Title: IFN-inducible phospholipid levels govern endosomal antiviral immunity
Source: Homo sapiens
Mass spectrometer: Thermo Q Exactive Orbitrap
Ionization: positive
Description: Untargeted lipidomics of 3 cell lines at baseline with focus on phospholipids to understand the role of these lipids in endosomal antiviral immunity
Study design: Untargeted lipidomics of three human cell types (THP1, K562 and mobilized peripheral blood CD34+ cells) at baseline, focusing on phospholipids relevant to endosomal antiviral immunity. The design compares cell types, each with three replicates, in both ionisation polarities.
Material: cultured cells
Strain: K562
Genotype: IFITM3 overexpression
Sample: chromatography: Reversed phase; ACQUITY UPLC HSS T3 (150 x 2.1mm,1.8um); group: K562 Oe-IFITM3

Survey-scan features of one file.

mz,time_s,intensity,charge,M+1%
1010.900,726,7.8e3,-,-
888.837,727,6.1e4,1,73
563.540,727,6.1e4,1,37
810.790,727,3.9e4,1,70
537.524,727,2.8e4,-,-
984.895,727,2.7e4,-,-
903.851,727,1.3e4,-,-
271.051,727,1.1e4,-,-
455.409,727,8.6e3,-,-
388.254,727,5.8e3,-,-
973.891,728,1.6e4,-,-
247.051,728,1.3e4,-,-
927.777,728,1.2e4,-,-
223.006,728,7.3e3,-,-
986.903,728,7.1e3,-,-
135.117,728,6.7e3,-,-
947.878,729,3.1e4,-,-
127.128,729,2.7e4,-,-
911.803,729,2.2e4,-,-
669.558,729,1.3e4,-,-
186.185,729,8.9e3,-,-
161.133,729,8.2e3,-,-
1268.978,730,7.9e3,-,-
850.820,730,3.2e4,1,62
127.118,730,2.2e4,-,-
876.836,730,2.0e4,1,70
914.850,730,1.6e4,1,64
139.131,730,1.5e4,-,-
217.111,730,7.5e3,-,-
182.154,730,7.3e3,-,-
201.002,730,6.6e3,-,-
141.092,732,1.9e4,-,-
141.149,732,9.2e3,-,-
214.180,732,6.3e3,-,-
946.878,732,2.0e4,-,-
940.864,732,1.5e4,-,-
972.894,732,8.9e3,-,-
157.155,732,8.1e3,-,-
257.267,732,7.8e3,-,-
201.160,733,4.6e4,-,-
